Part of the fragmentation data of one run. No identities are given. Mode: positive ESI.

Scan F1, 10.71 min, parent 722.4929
264.272;45 | 267.087;38 | 285.099;62 | 286.106;28 | 605.564;29 | 627.553;29 | 662.468;25 | 719.468;44 | 720.474;77 | 722.490;100

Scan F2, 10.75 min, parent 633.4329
185.158;9 | 250.254;14 | 264.271;32 | 367.322;9 | 367.376;8 | 409.192;20 | 521.308;17 | 523.325;8 | 631.399;12 | 633.435;100

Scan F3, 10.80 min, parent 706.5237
184.076;27 | 260.133;9 | 482.280;17 | 590.313;8 | 594.398;23 | 606.552;7 | 702.510;15 | 703.511;19 | 704.513;9 | 706.521;100

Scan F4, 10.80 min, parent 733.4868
99.083;20 | 157.124;31 | 177.118;35 | 184.074;58 | 235.157;20 | 273.203;21 | 592.539;23 | 730.523;22 | 731.530;27 | 733.484;100

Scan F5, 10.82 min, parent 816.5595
184.076;15 | 281.104;6 | 283.118;12 | 293.176;12 | 323.111;9 | 325.132;6 | 362.166;6 | 756.533;13 | 814.537;17 | 816.558;100

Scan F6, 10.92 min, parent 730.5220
184.077;12 | 185.074;6 | 237.078;6 | 239.093;13 | 255.086;5 | 589.516;7 | 616.386;5 | 674.466;6 | 728.507;22 | 730.522;100

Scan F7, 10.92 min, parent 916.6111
131.034;17 | 158.125;10 | 185.145;15 | 204.130;10 | 418.263;10 | 433.254;10 | 855.600;13 | 856.577;14 | 914.584;30 | 916.614;100

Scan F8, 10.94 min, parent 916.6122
299.162;12 | 371.231;12 | 379.197;13 | 392.346;15 | 418.190;12 | 761.476;12 | 856.594;14 | 857.629;15 | 914.599;25 | 916.614;100

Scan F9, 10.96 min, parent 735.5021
184.077;23 | 239.093;34 | 257.100;12 | 563.358;9 | 623.377;10 | 673.475;8 | 731.519;10 | 732.437;13 | 733.482;42 | 735.503;100

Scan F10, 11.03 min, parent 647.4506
211.061;26 | 229.071;29 | 264.270;28 | 286.145;31 | 304.158;14 | 322.167;14 | 475.304;11 | 535.324;19 | 644.510;11 | 647.448;100

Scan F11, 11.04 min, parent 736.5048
184.075;43 | 239.092;100 | 240.095;26 | 257.100;28 | 308.148;26 | 597.493;27 | 623.368;22 | 733.482;37 | 734.492;23 | 736.500;74

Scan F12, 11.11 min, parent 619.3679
143.190;25 | 174.147;20 | 264.270;39 | 266.267;26 | 477.996;21 | 539.999;52 | 541.015;27 | 616.574;27 | 617.459;34 | 619.363;100

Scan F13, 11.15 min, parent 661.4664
264.269;17 | 477.320;25 | 478.321;15 | 489.323;14 | 504.395;11 | 507.331;12 | 523.476;13 | 549.344;17 | 658.503;26 | 661.469;100

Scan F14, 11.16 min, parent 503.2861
95.095;13 | 109.103;11 | 173.129;16 | 174.067;21 | 248.072;12 | 280.156;13 | 457.281;23 | 458.284;22 | 463.200;12 | 503.283;100

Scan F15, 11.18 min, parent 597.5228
115.088;20 | 209.194;15 | 211.099;14 | 264.176;15 | 264.271;100 | 265.270;28 | 282.280;23 | 283.279;26 | 323.275;17 | 339.225;14

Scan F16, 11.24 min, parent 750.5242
184.077;18 | 251.094;23 | 253.113;17 | 269.099;30 | 666.524;17 | 688.510;16 | 746.546;25 | 747.503;62 | 748.530;100 | 750.525;38

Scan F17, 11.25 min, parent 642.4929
139.080;27 | 193.051;24 | 211.063;100 | 213.077;62 | 264.274;29 | 280.272;16 | 385.239;19 | 474.292;18 | 588.558;25 | 640.551;17

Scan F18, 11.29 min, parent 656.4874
221.089;22 | 225.081;26 | 264.132;20 | 286.186;17 | 380.319;19 | 432.237;25 | 544.364;47 | 546.371;18 | 586.745;18 | 656.488;100

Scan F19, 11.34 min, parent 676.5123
191.061;30 | 198.087;40 | 503.376;29 | 615.497;53 | 616.500;41 | 634.085;34 | 673.460;37 | 673.474;43 | 674.468;30 | 676.510;100

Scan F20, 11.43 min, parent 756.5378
184.077;29 | 320.152;15 | 436.314;16 | 573.487;15 | 641.449;15 | 641.500;22 | 649.403;16 | 717.432;14 | 753.571;14 | 756.536;100

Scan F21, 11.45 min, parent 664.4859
225.076;40 | 227.093;42 | 549.339;23 | 551.361;22 | 601.439;24 | 603.456;26 | 660.511;24 | 661.466;75 | 662.475;44 | 664.482;100

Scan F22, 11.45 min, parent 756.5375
87.045;20 | 131.036;16 | 184.076;40 | 236.998;18 | 320.148;20 | 417.248;20 | 644.405;22 | 753.580;29 | 754.574;19 | 756.537;100

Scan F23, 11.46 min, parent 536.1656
223.069;32 | 262.254;42 | 264.271;39 | 282.281;52 | 299.064;100 | 299.308;46 | 300.065;30 | 359.027;29 | 503.111;28 | 518.490;30

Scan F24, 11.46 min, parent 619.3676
248.989;22 | 264.267;24 | 282.283;33 | 455.994;29 | 477.995;37 | 540.003;39 | 558.015;28 | 616.523;27 | 616.600;26 | 619.365;100

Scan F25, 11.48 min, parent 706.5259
101.073;18 | 111.118;17 | 184.077;43 | 185.074;18 | 260.165;52 | 334.202;17 | 438.294;19 | 548.382;42 | 669.516;17 | 706.525;100

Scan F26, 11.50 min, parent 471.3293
177.085;14 | 259.122;15 | 279.872;13 | 301.177;12 | 383.117;14 | 425.376;16 | 469.263;14 | 469.379;14 | 469.505;14 | 471.331;100

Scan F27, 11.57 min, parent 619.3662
95.108;28 | 262.255;37 | 264.273;56 | 388.991;27 | 477.991;39 | 540.008;79 | 558.045;28 | 617.415;36 | 617.473;38 | 619.369;100

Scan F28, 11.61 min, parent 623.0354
115.086;65 | 264.269;82 | 351.294;68 | 367.296;45 | 369.323;44 | 477.988;44 | 540.004;77 | 558.024;46 | 620.382;39 | 623.033;100

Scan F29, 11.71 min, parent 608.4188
66.011;8 | 115.092;11 | 264.267;16 | 326.337;11 | 352.286;8 | 564.568;9 | 605.383;9 | 606.393;10 | 606.633;9 | 608.421;100

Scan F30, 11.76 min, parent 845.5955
87.045;5 | 117.090;7 | 137.049;6 | 257.157;6 | 260.166;100 | 261.135;5 | 261.168;15 | 262.917;6 | 323.153;6 | 843.609;11

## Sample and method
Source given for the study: Homo sapiens
Acquired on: maXis
Preparation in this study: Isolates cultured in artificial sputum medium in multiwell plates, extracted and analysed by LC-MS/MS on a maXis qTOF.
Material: culture
Medium: artificial sputum medium
Study: CF Strains ASM Media
